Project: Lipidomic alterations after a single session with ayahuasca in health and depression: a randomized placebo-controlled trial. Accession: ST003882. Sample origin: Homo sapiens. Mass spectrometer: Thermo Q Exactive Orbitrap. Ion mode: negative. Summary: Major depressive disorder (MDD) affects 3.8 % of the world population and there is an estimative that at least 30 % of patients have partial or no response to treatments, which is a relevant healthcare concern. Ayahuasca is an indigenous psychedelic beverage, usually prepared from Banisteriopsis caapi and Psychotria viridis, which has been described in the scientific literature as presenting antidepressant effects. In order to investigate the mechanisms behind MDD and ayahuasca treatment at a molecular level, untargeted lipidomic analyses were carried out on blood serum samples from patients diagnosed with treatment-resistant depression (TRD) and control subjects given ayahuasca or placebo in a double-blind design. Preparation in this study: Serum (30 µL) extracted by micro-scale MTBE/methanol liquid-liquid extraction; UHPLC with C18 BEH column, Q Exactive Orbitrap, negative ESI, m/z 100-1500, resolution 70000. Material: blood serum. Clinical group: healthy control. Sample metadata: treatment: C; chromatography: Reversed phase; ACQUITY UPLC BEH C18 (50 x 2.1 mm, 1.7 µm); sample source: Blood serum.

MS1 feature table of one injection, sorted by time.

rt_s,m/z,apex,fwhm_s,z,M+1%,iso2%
790,264.161,1.7e5,11,-,-,-
790,338.937,3.3e5,11,-,-,-
790,365.956,2.6e5,15,-,-,-
790,561.326,2.3e5,7,-,-,-
790,496.927,2.2e5,12,-,-,-
790,233.103,2.2e5,11,-,-,-
790,373.223,1.7e5,8,-,-,-
790,339.327,1.7e5,6,-,-,-
791,198.048,4.3e5,31,-,-,-
791,141.053,2.0e5,16,-,-,-
791,417.250,1.8e5,19,-,-,-
791,271.155,1.8e5,7,-,-,-
791,303.181,1.8e5,16,-,-,-
791,144.111,1.8e5,3,-,-,-
791,125.061,1.6e5,4,-,-,-
791,377.219,1.4e5,9,-,-,-
792,306.027,4.1e5,16,-,-,-
792,225.995,3.8e5,10,-,-,-
792,305.176,2.6e5,16,-,-,-
792,385.187,2.4e5,6,-,-,-
792,283.118,2.4e5,12,-,-,-
792,159.103,2.1e5,22,-,-,-
792,131.071,1.7e5,6,-,-,-
792,468.308,4.2e5,21,-,-,-
792,444.985,3.9e5,13,-,-,-
792,359.939,3.7e5,17,-,-,-
792,547.990,3.2e5,16,-,-,-
792,101.061,2.8e5,15,-,-,-
792,282.976,2.4e5,12,-,-,-
792,487.290,2.1e5,6,-,-,-
792,489.270,2.1e5,19,-,-,-
792,479.323,2.0e5,10,-,-,-
792,551.344,1.9e5,9,-,-,-
792,592.281,1.9e5,11,-,-,-
792,333.192,1.7e5,4,-,-,-
792,399.202,1.6e5,6,-,-,-
793,414.923,3.4e5,15,-,-,-
793,441.942,3.4e5,12,-,-,-
793,388.029,3.3e5,14,-,-,-
793,709.021,2.5e5,11,-,-,-
793,334.917,2.5e5,32,-,-,-
793,145.087,2.4e5,12,-,-,-
793,150.056,2.2e5,9,-,-,-
793,399.239,1.9e5,10,-,-,-
794,472.004,2.9e5,6,-,-,-
794,140.972,2.5e5,22,-,-,-
794,194.989,2.4e5,7,-,-,-
794,250.917,2.3e5,22,-,-,-
794,229.072,2.3e5,22,-,-,-
794,255.049,2.0e5,6,-,-,-
794,361.936,1.8e5,6,-,-,-
794,401.181,1.8e5,21,-,-,-
794,241.181,1.7e5,6,-,-,-
794,196.952,1.5e5,13,-,-,-
795,169.051,4.0e5,17,-,-,-
795,125.043,3.3e5,19,-,-,-
795,100.934,3.1e5,49,-,-,-
795,225.038,2.9e5,13,-,-,-
795,443.045,2.6e5,9,-,-,-
795,159.976,2.2e5,9,-,-,-
795,141.025,1.7e5,7,-,-,-
795,198.976,4.2e5,19,-,-,-
795,452.294,4.0e5,18,-,-,-
795,602.974,3.8e5,14,-,-,-
795,390.001,3.8e5,15,-,-,-
795,546.019,2.8e5,19,-,-,-
795,433.208,2.0e5,3,-,-,-
796,158.127,2.3e5,14,-,-,-
796,207.066,1.9e5,10,-,-,-
796,349.142,1.7e5,3,-,-,-
796,348.966,1.5e5,6,-,-,-
796,297.008,1.5e5,9,-,-,-
797,440.965,4.4e5,13,-,-,-
797,224.023,3.9e5,14,-,-,-
797,178.943,3.4e5,16,-,-,-
797,483.001,3.3e5,14,-,-,-
797,220.981,2.3e5,4,-,-,-
797,277.936,2.2e5,26,-,-,-
797,937.896,1.8e5,11,-,-,-
797,413.219,1.7e5,6,-,-,-
797,231.124,1.7e5,7,-,-,-
797,192.995,1.5e5,6,-,-,-
797,193.962,3.8e5,34,-,-,-
797,239.054,3.8e5,13,-,-,-
797,301.078,3.7e5,22,-,-,-
797,389.077,3.1e5,17,-,-,-
797,307.998,2.6e5,16,-,-,-
797,303.040,2.4e5,17,-,-,-
797,522.968,2.4e5,12,-,-,-
797,315.040,2.4e5,7,-,-,-
797,150.002,2.3e5,15,-,-,-
797,543.284,2.3e5,14,-,-,-
797,199.061,2.2e5,6,-,-,-
797,319.034,2.1e5,11,-,-,-
797,164.957,2.0e5,4,-,-,-
798,203.009,3.7e5,11,-,-,-
798,551.032,3.2e5,13,-,-,-
798,743.543,3.0e5,11,-,-,-
798,832.547,2.8e5,6,-,-,-
798,550.921,2.6e5,6,-,-,-
